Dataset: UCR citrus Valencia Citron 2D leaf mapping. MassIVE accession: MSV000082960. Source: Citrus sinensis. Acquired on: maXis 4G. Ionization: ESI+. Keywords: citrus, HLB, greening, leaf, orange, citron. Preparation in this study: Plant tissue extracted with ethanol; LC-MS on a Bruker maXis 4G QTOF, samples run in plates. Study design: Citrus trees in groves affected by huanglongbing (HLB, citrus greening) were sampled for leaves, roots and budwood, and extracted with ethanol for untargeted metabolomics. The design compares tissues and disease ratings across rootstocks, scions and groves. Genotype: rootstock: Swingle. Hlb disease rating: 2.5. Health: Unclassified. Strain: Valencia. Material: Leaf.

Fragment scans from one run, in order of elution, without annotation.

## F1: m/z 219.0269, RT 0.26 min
main peaks, above 10% of base peak:
89.107 104.069 110.975 143.996 148.976 158.895 160.096 161.029 162.022 189.013 198.057 209.050 219.028
other peaks, below 10%:
84.957 86.056 139.045 154.936 176.951 180.028 182.998 188.024 203.155

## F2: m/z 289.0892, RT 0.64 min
main peaks, above 10% of base peak:
127.035 186.971 203.055 204.037 214.066 229.084 257.304 259.938 269.074 274.094 289.093
other peaks, below 10%:
127.090 155.087 156.959 175.042 183.005 200.082 207.072 233.129 266.077 272.028 272.154

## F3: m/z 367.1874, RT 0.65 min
main peaks, above 10% of base peak:
111.074 136.959 159.070 160.075 164.072 232.900 234.995 244.905 244.994 266.207 270.985 273.051 274.004 280.015 292.072 293.057 295.009 297.004 309.029 318.096 322.129 347.022

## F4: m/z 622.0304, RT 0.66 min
main peaks, above 10% of base peak:
245.938 622.030
other peaks, below 10%:
191.953 198.928 227.926 229.083 246.924 247.935 287.950 289.944 290.013 290.895 303.877 311.946 332.942 393.969 413.976 416.979 477.978 511.947 540.008 558.039

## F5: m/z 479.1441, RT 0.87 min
main peaks, above 10% of base peak:
251.068 269.085 317.095
other peaks, below 10%:
125.979 129.056 163.074 171.028 179.079 186.096 201.094 230.008 230.086 231.089 238.997 250.933 269.060 333.046 336.998 356.070 360.896 370.829 413.051

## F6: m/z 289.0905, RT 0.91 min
main peaks, above 10% of base peak:
107.054 140.072 147.044 188.083 214.064 215.062 229.085 245.116 251.074 264.910 267.140 271.081
other peaks, below 10%:
156.063 160.007 170.007 171.026 230.097 243.042 244.256 259.103 260.037 266.906

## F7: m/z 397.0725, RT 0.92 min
main peaks, above 10% of base peak:
127.039 155.032 337.103 377.126 397.075
other peaks, below 10%:
108.894 124.006 129.050 137.025 149.051 150.981 201.957 270.080 283.025 286.125 290.972 349.074 354.066 355.150 372.957 377.181 379.184

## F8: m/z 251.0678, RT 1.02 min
main peaks, above 10% of base peak:
116.992 151.981 232.063 251.066
other peaks, below 10%:
123.079 132.959 168.088 179.049 191.068 197.068 234.023 234.109

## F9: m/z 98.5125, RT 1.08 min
main peaks, above 10% of base peak:
86.999 90.948 96.006

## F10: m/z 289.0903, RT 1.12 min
main peaks, above 10% of base peak:
96.953 126.968 149.097 181.916 229.084 243.026 243.046 248.995 251.067 269.055 271.084 289.090
other peaks, below 10%:
133.085 145.069 159.050 174.898 175.979 191.026 203.138 213.044 223.012 268.922

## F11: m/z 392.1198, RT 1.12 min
main peaks, above 10% of base peak:
127.040 145.052 375.091
other peaks, below 10%:
85.030 125.023 128.046 129.975 143.035 151.040 162.971 169.044 170.051 230.134 231.053 234.990 249.062 290.154 339.051 349.023 356.227 357.083 371.038

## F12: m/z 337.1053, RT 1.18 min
main peaks, above 10% of base peak:
319.038 337.104
other peaks, below 10%:
105.025 127.044 162.034 172.089 187.024 190.052 195.062 199.979 217.063 223.111 224.971 229.028 231.057 237.042 282.997 285.018 294.071 299.110 332.026 334.900

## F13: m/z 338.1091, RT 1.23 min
main peaks, above 10% of base peak:
85.026 105.019 127.040 145.049 147.045 147.112 157.079 159.029 160.031 217.001 219.036 221.976 258.087 295.065 299.029 303.108 314.088 316.078 320.122 321.119 336.112 338.107

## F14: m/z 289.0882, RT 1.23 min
main peaks, above 10% of base peak:
112.042 157.001 160.006 212.973 229.089 249.018 289.091
other peaks, below 10%:
91.032 123.048 134.995 146.111 151.097 173.060 175.043 188.082 189.165 197.044 227.069 227.238 243.041 251.047 271.150

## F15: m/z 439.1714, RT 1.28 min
main peaks, above 10% of base peak:
148.076 160.075 191.119 202.086 439.172
other peaks, below 10%:
127.040 145.051 147.045 161.079 172.079 173.138 190.091 263.044 282.065 341.115 353.151 364.133 395.181 396.131 408.125 415.053 417.049

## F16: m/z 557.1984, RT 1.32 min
main peaks, above 10% of base peak:
146.060 188.071 189.074 205.097 206.100
other peaks, below 10%:
118.067 132.080 144.082 159.091 170.061 555.130

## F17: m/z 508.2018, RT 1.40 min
main peaks, above 10% of base peak:
191.070 203.075 311.113 312.116 329.123
other peaks, below 10%:
147.061 153.053 155.046 163.076 177.053 187.075 207.064 215.072 221.077 227.091 229.078 233.082 251.072 251.092 265.158 281.088 330.116

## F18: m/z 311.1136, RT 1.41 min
main peaks, above 10% of base peak:
83.049 91.055 103.075 117.069 131.047 135.046 163.070 175.074 177.055 191.070 192.075 198.075 203.067 207.067 217.093 265.066 293.074 311.111
other peaks, below 10%:
105.027 143.050 182.079 309.186

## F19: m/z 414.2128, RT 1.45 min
main peaks, above 10% of base peak:
121.065 136.061 152.109 414.212
other peaks, below 10%:
83.049 99.045 101.058 122.068 127.040 137.064 145.029 145.050 153.111 177.055 187.058 212.061 227.089 245.102 281.096 314.158 396.206 412.144

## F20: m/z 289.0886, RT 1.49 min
main peaks, above 10% of base peak:
83.049 113.058 127.039 131.005 187.068 193.001 207.088 211.003 213.053 224.004 228.051 229.089 230.983 236.087 243.044 245.085 267.999 278.236 285.013 289.089
other peaks, below 10%:
135.001 178.085

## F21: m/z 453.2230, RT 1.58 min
main peaks, above 10% of base peak:
148.075 160.076 206.042 453.223
other peaks, below 10%:
83.049 127.038 145.047 147.070 160.042 161.077 177.051 178.055 178.077 185.078 187.063 190.089 191.121 192.125 202.083 220.097 229.085 245.101

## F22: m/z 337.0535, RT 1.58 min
main peaks, above 10% of base peak:
173.141 188.071 335.128 337.053
other peaks, below 10%:
95.049 95.087 107.085 130.981 131.031 145.050 172.133 177.062 178.058 198.025 199.058 204.055 245.034 269.001 274.020 321.146 329.073 331.079

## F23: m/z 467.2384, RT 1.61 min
main peaks, above 10% of base peak:
148.075 160.075 465.238 467.238
other peaks, below 10%:
127.042 145.043 146.060 161.082 177.053 178.086 184.959 191.119 220.093 221.102 228.063 238.151 247.143 291.102 308.014 373.034 448.068 465.182

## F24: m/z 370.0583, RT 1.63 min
main peaks, above 10% of base peak:
101.098 115.081 117.032 119.049 129.047 145.028 147.042 149.057 153.130 155.106 169.093 177.053 178.063 193.048 194.052 206.122 252.174 257.123 327.164 353.027
other peaks, below 10%:
137.053 203.180

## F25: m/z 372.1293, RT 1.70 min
main peaks, above 10% of base peak:
106.028 109.026 119.050 124.039 147.044 148.048 177.053 178.058 211.086 232.059 250.072 268.081 271.091 286.091 327.150 328.160 353.030 372.126
other peaks, below 10%:
129.036 225.090 260.989 352.055

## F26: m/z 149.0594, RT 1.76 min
main peaks, above 10% of base peak:
105.036 132.004 149.058
other peaks, below 10%:
105.016 125.003 135.042

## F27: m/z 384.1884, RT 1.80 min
main peaks, above 10% of base peak:
83.051 88.079 101.060 105.032 119.072 127.038 145.026 145.049 148.939 153.055 177.052 178.057 179.066 187.118 202.988 212.039 213.051 227.091 229.088 245.069 245.104 263.112

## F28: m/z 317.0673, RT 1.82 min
main peaks, above 10% of base peak:
126.983 149.061 154.087 253.005 295.066 317.065
other peaks, below 10%:
105.034 109.061 131.001 134.974 143.006 146.056 150.062 162.055 195.021 204.972 226.086 251.053 262.050 273.014 283.051 295.128

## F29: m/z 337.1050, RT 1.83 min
main peaks, above 10% of base peak:
176.069 317.114 337.103
other peaks, below 10%:
93.047 121.028 130.047 136.076 137.058 159.063 159.099 168.062 183.095 214.070 229.039 237.027 239.118 252.281 255.104 259.100 277.043 288.113 335.130

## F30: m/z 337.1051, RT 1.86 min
main peaks, above 10% of base peak:
147.044 276.923 337.108
other peaks, below 10%:
120.082 127.085 156.978 158.064 177.042 211.075 218.134 240.979 245.007 259.105 270.096 295.093 306.099 314.073 317.108 320.069 326.113 333.971 335.068
